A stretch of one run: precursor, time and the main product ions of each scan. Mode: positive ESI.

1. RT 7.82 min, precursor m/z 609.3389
# +++ (>30%)
609.342
# ++ (10-30%)
294.029, 467.372, 111.122
# + (<10%)
605.415, 325.262, 341.320, 300.293, 267.272, 367.107, 435.186, 184.073, 458.940, 580.009, 329.175, 291.081, 549.365, 278.114, 319.223, 229.143, 320.234, 98.986, 144.079, 391.203, 198.979, 247.000, 607.324, 372.873

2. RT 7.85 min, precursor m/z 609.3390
# +++ (>30%)
609.341
# ++ (10-30%)
467.359, 209.884, 607.388, 264.168, 125.004, 258.813, 348.968, 287.966, 179.138, 185.973, 269.024, 312.108
# + (<10%)
155.105, 319.143, 109.105, 343.221, 220.031, 496.750, 290.200, 355.077, 566.252, 561.988, 377.258, 521.026, 187.088, 195.095, 263.090

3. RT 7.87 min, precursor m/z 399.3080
# +++ (>30%)
399.307
# ++ (10-30%)
125.004, 184.074, 226.213, 79.058, 209.133, 98.921, 176.080, 125.991, 355.215, 155.083, 197.133, 343.225
# + (<10%)
342.978, 250.257, 94.100, 202.115, 264.281, 338.205, 178.136, 332.809, 278.283

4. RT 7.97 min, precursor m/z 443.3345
# +++ (>30%)
443.335
# ++ (10-30%)
171.032
# + (<10%)
105.970, 136.083, 387.297, 395.726, 278.158, 142.950, 284.276, 368.343, 225.771, 283.260, 399.222, 336.020, 394.363, 177.098, 290.868, 188.161, 221.094, 296.951, 341.328, 342.305, 300.279, 399.253, 159.027, 265.182

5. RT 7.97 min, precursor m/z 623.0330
# +++ (>30%)
623.040, 540.008, 477.990
# ++ (10-30%)
475.988, 457.991, 415.966, 395.972, 455.982, 393.972, 125.991, 132.007, 363.874, 372.279, 106.052, 269.040, 619.434, 140.966, 255.231, 269.940, 309.236, 331.947, 526.308, 190.978, 413.976, 603.022, 269.996, 567.369, 290.934

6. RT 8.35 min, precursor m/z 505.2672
# +++ (>30%)
136.054, 124.113
# ++ (10-30%)
123.119, 162.065, 457.272, 163.075, 110.108, 138.051, 142.124, 502.390, 350.942, 137.059, 220.134, 494.665, 133.069, 125.117, 239.242, 452.046, 503.277, 202.112, 126.120, 218.133
# + (<10%)
164.934, 91.987, 236.985, 361.156, 359.134, 138.126

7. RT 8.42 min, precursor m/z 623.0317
# +++ (>30%)
540.010, 477.992, 623.033, 478.990, 455.990
# ++ (10-30%)
558.027, 99.985, 337.120, 373.176, 98.986, 475.996, 263.796, 227.132, 541.016, 188.958, 575.236, 255.066, 265.274, 334.992, 205.108, 283.269, 491.279, 292.065, 227.995, 287.019, 559.004, 435.974, 203.996

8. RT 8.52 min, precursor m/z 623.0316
# +++ (>30%)
540.003, 623.027, 477.996, 413.987, 184.073, 476.991, 541.008, 620.356, 455.982, 349.960, 158.984, 558.011, 411.984, 324.267, 393.972, 223.058, 191.960, 309.953, 415.977, 244.924, 333.954, 265.965, 292.926, 326.195, 311.309
# ++ (10-30%)
248.004, 285.190, 336.176

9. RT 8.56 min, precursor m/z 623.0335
# +++ (>30%)
623.033, 540.010, 291.944, 413.988
# ++ (10-30%)
184.072, 141.105, 125.994, 165.166, 620.352, 352.972, 379.284, 393.972, 262.243, 333.946, 395.970, 227.177, 246.926, 477.990, 455.995, 621.293, 225.935, 498.007, 268.294, 592.282, 621.370, 268.773, 185.036, 411.996

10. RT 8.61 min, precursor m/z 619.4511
# +++ (>30%)
175.128, 147.118, 274.091, 376.803, 478.347, 519.249, 233.199, 242.804, 371.205, 411.891, 140.065, 233.171, 537.393, 576.186, 130.155, 479.365, 617.336, 184.069, 279.159, 617.399, 313.268, 477.372, 403.171, 540.009, 599.371, 358.385, 369.239, 290.204

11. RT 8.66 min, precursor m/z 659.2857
# +++ (>30%)
659.288
# ++ (10-30%)
184.079, 495.265, 531.344, 581.253, 602.826, 269.037, 381.327, 604.339, 231.079
# + (<10%)
220.090, 347.988, 579.497, 98.984, 381.369, 309.162, 527.192, 331.114, 239.046, 621.336, 439.218, 458.812, 640.469, 644.500, 169.072, 275.221, 517.393, 552.369

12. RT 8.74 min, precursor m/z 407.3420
# +++ (>30%)
407.344, 184.074
# ++ (10-30%)
264.267, 265.270, 405.321, 95.090, 124.998
# + (<10%)
107.088, 405.169, 200.114, 392.352, 150.989, 405.293, 149.019, 385.222, 291.196, 387.340, 110.102, 252.235, 86.100, 337.248, 265.851, 394.682

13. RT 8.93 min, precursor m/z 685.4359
# +++ (>30%)
685.433, 184.074
# ++ (10-30%)
608.378, 682.385, 387.998, 294.159, 346.929, 131.100, 421.230, 191.033, 204.087, 245.024, 369.794, 552.346, 175.130, 412.157, 226.898, 354.298, 652.519, 140.145, 242.281, 402.138, 435.270, 505.396
# + (<10%)
357.140, 599.877, 681.581, 176.062

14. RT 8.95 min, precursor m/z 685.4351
# +++ (>30%)
685.436, 184.073
# ++ (10-30%)
478.329, 80.950, 609.395, 118.089, 138.059, 353.263, 309.194, 434.271, 591.590, 87.043, 427.319
# + (<10%)
185.106, 302.163, 339.336, 577.518, 673.870, 525.368, 133.087, 300.968, 642.130, 544.275, 549.104, 647.324, 682.047, 648.417, 352.217

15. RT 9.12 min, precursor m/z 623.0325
# +++ (>30%)
623.030, 264.270, 184.076
# ++ (10-30%)
183.124, 341.306, 233.078, 242.287, 115.966, 382.197, 281.143, 621.418, 293.171, 509.247, 540.010, 243.291, 341.963, 621.124, 461.388, 119.980, 327.274, 502.304, 607.467, 619.371, 620.749, 216.133, 621.355, 397.302, 567.417

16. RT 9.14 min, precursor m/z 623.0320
# +++ (>30%)
623.027, 540.008, 413.969, 380.857, 558.018, 477.989, 475.987, 350.957, 351.967, 540.132, 184.071, 415.964, 393.956, 115.082, 395.963, 540.059, 270.977
# ++ (10-30%)
497.995, 620.367, 411.977, 264.268, 317.250, 394.043, 427.364, 469.350, 168.009, 242.281, 556.380

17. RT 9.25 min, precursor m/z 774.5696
# +++ (>30%)
184.074
# ++ (10-30%)
616.501, 137.054, 264.270, 385.145, 395.367, 185.078, 266.283, 297.290, 421.227, 254.828, 661.604, 665.707, 299.007, 252.277, 423.228, 633.571, 676.624
# + (<10%)
52.063, 632.590, 386.234, 580.322, 177.087, 411.395, 575.324, 772.522, 509.337, 712.550

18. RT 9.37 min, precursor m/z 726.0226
# +++ (>30%)
685.431, 215.139
# ++ (10-30%)
686.439, 186.126, 389.244, 244.164, 87.989, 705.413, 117.090, 157.102, 186.078, 287.171, 313.726, 215.870, 703.445, 184.072, 175.149, 349.261, 291.217, 305.249, 273.185, 525.391, 662.852, 313.191, 663.439, 302.194, 429.285, 255.047

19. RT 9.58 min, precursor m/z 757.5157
# +++ (>30%)
184.074
# ++ (10-30%)
757.507, 558.558, 203.133, 619.531, 291.214, 175.131, 242.282, 233.179, 185.073, 186.125, 273.186, 255.161, 540.937, 157.106, 157.126, 192.908, 114.090, 186.154, 739.616, 243.021, 515.352, 117.090, 302.206, 618.521, 641.576, 247.832, 621.426

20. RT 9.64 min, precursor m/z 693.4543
# +++ (>30%)
693.457
# ++ (10-30%)
691.511, 505.349, 238.183, 311.308, 506.370, 313.269, 211.102, 265.168, 508.349, 327.183, 551.501, 364.256, 691.157, 382.294, 182.898, 249.108, 249.217, 239.252, 382.220, 393.053, 182.065, 555.401, 423.309, 676.757, 257.121, 418.237, 645.393

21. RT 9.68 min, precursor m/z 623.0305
# +++ (>30%)
540.012, 623.031, 455.986, 558.020, 477.988, 619.480, 413.980, 415.979
# ++ (10-30%)
475.988, 621.417, 245.939, 619.364, 88.001, 311.936, 150.072, 336.963, 563.337, 115.133, 291.944, 230.983, 331.949, 329.175, 620.370, 157.127, 528.356, 215.082, 269.298, 212.924

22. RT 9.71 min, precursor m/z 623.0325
# +++ (>30%)
540.004, 623.035, 558.012, 477.990, 621.429, 291.937, 331.952
# ++ (10-30%)
163.942, 231.158, 329.962, 540.077, 475.990, 393.967, 207.979, 185.041, 409.136, 257.092, 269.317, 280.157, 252.264, 496.032, 221.085, 566.365, 167.942, 287.963, 353.973, 415.973, 477.525

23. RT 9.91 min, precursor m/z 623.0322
# +++ (>30%)
623.037, 540.004, 477.990, 476.004, 455.992, 248.981
# ++ (10-30%)
558.008, 269.947, 152.979, 621.377, 351.962, 329.959, 272.934, 445.112, 411.981, 191.965, 413.978, 238.217, 170.972, 206.974, 391.976, 405.373, 183.065, 331.949, 265.262, 283.267, 284.804, 340.355

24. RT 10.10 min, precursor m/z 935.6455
# +++ (>30%)
259.169, 637.297, 527.298, 749.423, 471.233, 583.247, 415.179, 638.297, 750.431, 619.285, 118.099, 235.158
# ++ (10-30%)
604.521, 649.121, 164.931, 583.351, 720.455, 425.394, 563.295, 400.998, 676.333, 935.635, 731.416, 104.106, 472.253, 577.336, 732.421, 771.532

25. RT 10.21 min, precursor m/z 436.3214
# +++ (>30%)
436.321
# ++ (10-30%)
380.251, 331.136
# + (<10%)
198.013, 199.993, 197.857, 115.962, 347.766, 242.284, 265.067, 364.249, 304.125, 184.072, 381.257, 184.893, 375.149, 255.059, 356.975, 332.291, 194.993, 67.997, 147.050, 417.359, 380.214, 163.146, 225.168, 345.172, 434.312

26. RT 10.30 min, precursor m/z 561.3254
# +++ (>30%)
310.310, 282.279, 561.324
# ++ (10-30%)
299.306, 281.294, 327.334, 559.520, 559.377, 309.330
# + (<10%)
191.027, 393.223, 550.265, 95.084, 307.114, 310.828, 457.268, 322.276, 559.437, 140.975, 559.259, 122.981, 352.807, 513.359, 515.311, 81.070, 224.864, 558.564, 337.245

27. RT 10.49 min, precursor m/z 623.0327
# +++ (>30%)
540.012, 558.016, 620.369, 541.013, 291.947, 395.959, 415.970, 289.947, 100.111, 393.965, 623.031
# ++ (10-30%)
455.978, 294.281, 266.821, 475.996, 352.941, 620.420, 271.927, 309.026, 189.054, 613.960, 621.059, 477.992, 264.263, 520.005, 261.223, 107.088, 196.991

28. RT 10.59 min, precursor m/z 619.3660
# +++ (>30%)
559.514, 619.366, 540.005, 560.520, 351.960, 125.993, 393.962, 615.504, 534.571, 167.935, 108.088, 475.993, 540.077, 573.351, 477.988, 310.310, 594.398, 616.514, 418.990, 183.059, 301.897, 308.998
# ++ (10-30%)
569.772, 248.979, 393.990, 558.017, 615.780, 184.075

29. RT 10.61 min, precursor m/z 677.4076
# +++ (>30%)
677.405
# ++ (10-30%)
274.908, 184.979, 619.177, 74.015, 539.444, 675.483, 419.233, 401.018, 453.010, 518.420, 587.560, 572.570, 293.301, 117.090, 133.090, 288.162, 292.293, 328.317, 415.776, 419.176, 242.280, 313.272, 392.946, 257.283, 342.165, 107.968, 660.264

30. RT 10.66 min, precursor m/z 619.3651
# +++ (>30%)
619.363, 540.002, 477.991
# ++ (10-30%)
455.977, 198.095, 219.124, 559.518, 206.891, 114.094, 191.965, 353.966, 455.056, 339.223, 533.501, 211.055, 617.597, 208.140, 183.062, 311.951, 173.058, 312.003, 393.967, 490.310, 617.386, 258.081, 341.192, 213.990, 361.152

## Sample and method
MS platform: maXis
Run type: blank
Study: CF Strains ASM Media
